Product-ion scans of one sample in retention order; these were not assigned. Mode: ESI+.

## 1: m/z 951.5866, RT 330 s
921.973(24) | 881.296(20) |
824.722(24) | 806.878(20) |
782.039(28) | 781.048(28) |
759.814(37) | 745.003(21) |
619.622(33) | 616.781(32) |
571.056(35) | 569.155(23) |
541.796(22) | 538.393(100) |
537.383(25) | 522.523(25) |
468.954(23) | 446.957(30) |
439.169(29) | 438.212(58) |
437.315(28) | 437.200(62) |
426.848(24) | 397.486(24) |
303.110(42) | 301.216(35) |
134.032(26) | 129.989(33)

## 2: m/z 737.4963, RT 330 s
737.503(100) | 733.671(5) |
732.614(5) | 731.446(6) |
729.241(5) | 659.735(5) |
655.535(4) | 649.916(4) |
639.355(4) | 636.716(4) |
623.328(4) | 617.142(4) |
599.174(4) | 572.488(5) |
540.194(4) | 500.806(4) |
496.992(4) | 493.135(4) |
450.384(5) | 437.213(8) |
436.799(6) | 432.765(4) |
418.151(5) | 398.844(4) |
347.828(4) | 240.915(4) |
161.025(5) | 96.962(5)

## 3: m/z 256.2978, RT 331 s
231.070(96) | 209.060(64) |
154.993(40) | 140.901(73) |
123.137(11) | 110.952(100) |
107.048(98)

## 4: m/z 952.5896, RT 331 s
675.885(12) | 606.700(12) |
569.758(10) | 556.815(10) |
547.765(14) | 547.169(13) |
539.394(14) | 538.411(12) |
538.393(13) | 537.607(14) |
537.393(53) | 532.033(13) |
499.991(16) | 453.854(10) |
438.389(13) | 438.316(14) |
438.191(23) | 437.486(15) |
437.192(100) | 436.982(11) |
427.190(13) | 420.254(13) |
411.863(13) | 303.122(10) |
281.939(16) | 244.888(15) |
244.260(12) | 206.124(10)

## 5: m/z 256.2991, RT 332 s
237.075(69) | 234.959(60) |
216.941(100) | 199.003(65) |
196.978(53) | 191.016(80) |
170.194(62) | 158.154(85) |
153.020(75) | 132.976(42) |
97.100(84)

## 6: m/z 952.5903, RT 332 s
820.980(10) | 799.219(7) |
677.993(7) | 628.123(7) |
594.667(9) | 588.157(6) |
572.751(8) | 565.150(6) |
539.385(6) | 538.391(11) |
537.405(16) | 528.861(7) |
479.848(6) | 472.820(9) |
465.238(7) | 462.781(7) |
439.198(7) | 438.198(33) |
437.194(100) | 415.210(10) |
334.000(11) | 304.145(9) |
302.914(9) | 300.339(8) |
280.250(11) | 278.208(11) |
243.940(10) | 128.888(10)

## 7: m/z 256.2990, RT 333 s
256.300(100) | 210.063(26) |
197.076(32) | 171.972(49) |
153.028(26) | 145.887(33) |
131.069(27) | 129.031(31)

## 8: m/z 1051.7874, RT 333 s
1006.991(16) | 993.627(12) |
966.487(19) | 908.403(19) |
852.281(14) | 836.303(15) |
756.067(18) | 737.094(19) |
725.072(13) | 714.585(14) |
713.404(12) | 681.106(22) |
668.167(19) | 566.775(14) |
540.412(16) | 539.392(38) |
538.394(45) | 537.889(12) |
537.398(100) | 537.275(16) |
533.393(15) | 532.369(12) |
480.908(22) | 478.328(17) |
441.851(16) | 360.873(18) |
298.920(24) | 234.249(19)

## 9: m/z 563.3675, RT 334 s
563.374(100) | 561.372(29) |
496.066(23) | 482.349(37) |
461.088(36) | 447.202(30) |
446.751(30) | 436.962(37) |
423.996(20) | 423.934(17) |
407.063(16) | 383.271(29) |
365.029(37) | 362.084(30) |
338.109(36) | 337.108(33) |
310.969(30) | 254.989(29) |
227.980(34) | 226.950(23) |
204.912(37) | 177.110(11) |
158.971(37) | 137.060(30) |
130.973(32)

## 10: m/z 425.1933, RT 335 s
369.141(20) | 367.421(21) |
306.841(17) | 295.198(14) |
267.078(15) | 255.100(27) |
249.078(66) | 231.098(16) |
231.064(40) | 227.100(16) |
208.241(15) | 203.031(27) |
195.026(14) | 191.021(15) |
189.016(30) | 179.064(13) |
177.018(100) | 165.015(17) |
163.039(17) | 154.076(17) |
145.068(15) | 136.083(14) |
135.078(29) | 127.018(21) |
123.012(15) | 121.138(16) |
115.070(13) | 109.030(15)

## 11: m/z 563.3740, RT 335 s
563.376(100) | 560.806(20) |
560.763(17) | 479.107(21) |
475.012(17) | 467.314(22) |
439.103(21) | 423.959(19) |
423.680(20) | 401.121(25) |
399.167(19) | 374.870(18) |
355.025(24) | 343.137(15) |
337.235(17) | 337.115(43) |
336.687(16) | 335.176(14) |
329.101(20) | 323.940(15) |
322.877(16) | 311.131(13) |
292.915(21) | 265.179(13) |
199.104(21) | 160.067(21) |
133.063(24) | 132.988(22)

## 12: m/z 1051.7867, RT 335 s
877.454(25) | 821.474(30) |
815.057(13) | 726.047(16) |
701.867(18) | 673.069(20) |
657.867(28) | 644.889(20) |
631.695(18) | 550.765(14) |
543.145(25) | 540.847(15) |
539.388(16) | 538.595(22) |
538.404(25) | 537.400(100) |
492.844(21) | 491.912(25) |
465.942(14) | 460.195(14) |
438.232(20) | 407.400(24) |
370.211(14) | 337.114(21) |
330.934(17) | 291.982(15) |
261.185(33) | 114.090(25)

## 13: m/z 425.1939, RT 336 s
374.138(20) | 369.140(20) |
361.024(20) | 343.001(20) |
309.119(21) | 298.078(24) |
297.080(39) | 250.080(23) |
249.075(39) | 233.078(21) |
232.070(20) | 231.067(41) |
203.115(23) | 203.041(27) |
197.938(21) | 195.032(55) |
195.008(20) | 190.060(32) |
189.021(60) | 177.016(100) |
167.000(20) | 147.040(38) |
135.080(20) | 117.014(29) |
114.043(31) | 109.028(22) |
107.042(23) | 105.068(24)

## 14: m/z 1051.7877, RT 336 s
982.871(7) | 866.704(8) |
842.409(7) | 773.635(8) |
721.870(8) | 688.700(7) |
543.396(7) | 540.444(7) |
539.415(14) | 538.403(22) |
537.396(100) | 535.896(8) |
528.239(7) | 511.841(7) |
509.561(7) | 501.395(6) |
497.143(7) | 479.861(7) |
466.496(7) | 438.202(7) |
437.188(6) | 427.663(8) |
401.077(7) | 369.208(8) |
353.953(6) | 261.851(7) |
209.084(7) | 129.056(6)

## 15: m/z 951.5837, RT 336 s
823.665(13) | 771.412(13) |
714.738(13) | 635.261(13) |
628.163(14) | 593.827(13) |
558.005(12) | 557.182(12) |
539.405(19) | 537.397(23) |
507.999(16) | 439.205(15) |
439.180(13) | 438.998(13) |
438.206(40) | 437.193(100) |
435.183(22) | 419.206(15) |
415.681(13) | 408.352(13) |
361.115(15) | 303.108(13) |
299.088(15) | 263.125(13) |
226.950(12) | 175.036(17) |
133.010(14) | 132.078(14)

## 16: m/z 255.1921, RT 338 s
234.989(84) | 213.917(52) |
198.933(58) | 196.919(84) |
176.895(66) | 153.015(98) |
152.946(100) | 135.084(32) |
133.070(70) | 99.984(90)

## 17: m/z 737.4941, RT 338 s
737.501(100) | 666.726(27) |
594.889(45) | 544.736(28) |
537.408(29) | 519.796(34) |
517.598(34) | 507.280(29) |
503.191(26) | 495.125(59) |
479.873(41) | 473.797(37) |
469.975(30) | 453.803(25) |
437.885(27) | 437.169(69) |
404.796(34) | 388.827(32) |
387.063(33) | 385.182(35) |
328.916(35) | 323.166(36) |
315.919(39) | 261.020(35) |
220.127(35) | 212.969(29) |
191.175(34) | 107.966(34)

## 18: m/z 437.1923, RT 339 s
389.200(45) | 367.065(60) |
365.096(69) | 343.218(51) |
337.106(58) | 331.190(40) |
325.079(72) | 323.155(48) |
321.016(51) | 317.903(60) |
311.049(49) | 299.174(46) |
298.128(51) | 282.912(75) |
260.018(74) | 234.989(51) |
231.058(57) | 223.030(52) |
213.053(38) | 202.089(72) |
192.946(55) | 189.021(40) |
184.887(69) | 160.972(52) |
145.070(75) | 133.079(100) |
133.058(52) | 107.085(62)

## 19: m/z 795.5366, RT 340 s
795.547(100) | 789.755(25) |
782.339(20) | 680.825(18) |
674.055(16) | 623.045(16) |
615.917(18) | 569.079(22) |
549.131(24) | 515.861(29) |
503.795(18) | 501.671(23) |
482.773(22) | 482.065(23) |
454.189(20) | 451.263(21) |
445.070(16) | 437.165(27) |
411.879(16) | 385.171(21) |
377.847(23) | 345.900(16) |
279.115(19) | 245.103(16) |
238.066(27) | 226.947(20) |
199.037(21) | 181.984(28)

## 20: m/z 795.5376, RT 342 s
795.546(100) | 785.750(10) |
778.903(7) | 766.720(7) |
754.786(7) | 750.636(8) |
717.337(7) | 679.227(9) |
648.299(7) | 635.005(8) |
609.075(9) | 537.396(15) |
534.064(7) | 439.933(9) |
427.215(7) | 401.097(8) |
351.848(7) | 344.141(8) |
343.126(8) | 300.888(13) |
294.726(11) | 279.188(9) |
243.933(7) | 216.929(10) |
209.109(7) | 184.977(8) |
171.080(9) | 135.001(10)

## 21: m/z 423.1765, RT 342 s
383.178(48) | 313.180(21) |
297.085(43) | 260.073(5) |
255.115(54) | 255.094(27) |
249.080(36) | 248.067(54) |
247.060(100) | 245.075(34) |
239.127(61) | 235.915(36) |
232.768(61) | 231.064(38) |
230.049(46) | 229.054(18) |
223.959(14) | 222.909(47) |
219.068(34) | 208.029(38) |
206.118(40) | 206.061(40) |
179.076(41) | 177.017(46) |
175.039(39) | 166.124(36) |
100.078(57)

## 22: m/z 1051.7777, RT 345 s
819.067(8) | 781.126(8) |
725.135(11) | 669.747(8) |
599.276(8) | 541.393(8) |
539.394(12) | 538.453(10) |
538.402(42) | 537.396(100) |
537.330(9) | 536.975(8) |
513.323(8) | 512.891(9) |
502.804(8) | 474.825(9) |
460.331(14) | 445.095(10) |
441.203(9) | 420.788(9) |
380.968(10) | 374.319(8) |
359.094(10) | 343.148(10) |
320.236(9) | 282.949(8) |
259.095(8) | 156.985(9)

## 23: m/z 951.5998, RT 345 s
703.418(21) | 635.697(21) |
603.522(25) | 556.844(16) |
541.699(19) | 539.384(39) |
539.205(20) | 538.452(15) |
538.399(38) | 537.395(84) |
445.187(16) | 439.186(21) |
438.193(64) | 437.193(100) |
436.213(16) | 436.096(19) |
430.338(18) | 399.174(23) |
394.942(20) | 357.184(18) |
353.695(18) | 344.990(20) |
304.117(19) | 289.132(19) |
227.037(15) | 135.003(23) |
133.979(20) | 122.058(18)

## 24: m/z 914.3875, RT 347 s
736.255(34) | 717.790(30) |
707.346(43) | 707.266(59) |
707.181(30) | 703.069(40) |
611.352(44) | 570.053(38) |
531.978(32) | 501.189(40) |
477.779(32) | 470.174(30) |
442.131(43) | 426.158(34) |
402.150(32) | 359.094(29) |
327.132(46) | 286.273(53) |
264.113(29) | 245.150(45) |
220.137(41) | 218.082(34) |
207.122(30) | 206.117(32) |
197.040(30) | 191.105(39) |
189.098(33) | 175.105(100)

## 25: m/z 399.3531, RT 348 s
344.137(37) | 332.180(25) |
297.300(80) | 296.293(100) |
283.260(9) | 259.034(26) |
248.938(15) | 229.045(13) |
169.032(38) | 159.976(38) |
137.891(22) | 129.071(32) |
101.954(38)

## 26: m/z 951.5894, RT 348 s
880.958(35) | 850.358(40) |
810.137(28) | 787.826(39) |
773.906(46) | 765.832(46) |
744.204(28) | 740.972(35) |
733.859(55) | 721.046(38) |
713.291(42) | 632.920(32) |
613.188(36) | 587.818(34) |
566.134(36) | 539.388(37) |
538.393(42) | 537.393(64) |
522.950(37) | 520.809(28) |
439.332(33) | 439.202(35) |
438.177(33) | 437.196(100) |
422.345(49) | 283.914(37) |
214.911(36) | 128.954(87)

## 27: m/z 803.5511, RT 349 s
597.075(5) | 549.130(5) |
540.416(4) | 539.399(12) |
538.399(43) | 538.314(4) |
537.395(100) | 536.942(4) |
526.931(6) | 477.095(5) |
469.462(5) | 456.295(5) |
396.118(8) | 395.662(6) |
385.163(4) | 380.296(4) |
368.882(6) | 348.288(6) |
328.220(5) | 319.712(5) |
307.165(5) | 291.152(6) |
290.154(5) | 243.945(5) |
220.934(4) | 191.065(5) |
176.228(5) | 155.100(5)

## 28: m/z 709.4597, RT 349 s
707.509(54) | 707.445(82) |
698.154(66) | 688.151(70) |
679.568(94) | 661.433(58) |
565.135(84) | 537.076(72) |
518.762(56) | 511.255(54) |
495.839(84) | 447.196(60) |
437.231(82) | 436.266(66) |
406.785(60) | 375.073(58) |
374.920(100) | 372.872(90) |
343.152(96) | 321.280(68) |
318.052(90) | 313.902(82) |
305.041(88) | 302.990(58) |
297.081(82) | 289.156(64) |
233.083(70) | 177.040(92)

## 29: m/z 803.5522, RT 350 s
801.882(9) | 665.304(10) |
607.562(16) | 554.896(9) |
552.816(18) | 541.383(9) |
540.171(9) | 539.402(25) |
538.462(13) | 538.404(53) |
537.396(100) | 502.817(9) |
435.909(12) | 420.160(12) |
419.173(10) | 417.126(12) |
297.885(10) | 292.087(10) |
291.207(13) | 289.156(12) |
288.926(11) | 288.236(9) |
288.172(9) | 243.725(12) |
221.173(14) | 220.940(10) |
208.095(12) | 197.115(10)

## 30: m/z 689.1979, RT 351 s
618.152(39) | 557.083(38) |
513.964(44) | 465.078(38) |
371.080(44) | 366.935(39) |
354.099(47) | 349.109(42) |
347.088(44) | 337.106(42) |
335.088(39) | 325.112(94) |
322.090(76) | 321.073(95) |
311.077(50) | 298.771(43) |
296.066(44) | 295.062(100) |
284.065(57) | 283.060(93) |
268.067(69) | 267.080(43) |
265.928(52) | 207.065(42) |
205.987(54) | 177.018(50) |
143.960(45) | 121.027(42)

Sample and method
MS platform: maXis
Method: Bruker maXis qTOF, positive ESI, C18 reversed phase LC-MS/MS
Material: natural product library compound MLS000876964
Run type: standard
Dataset: NIH Natural Products Library
Accession: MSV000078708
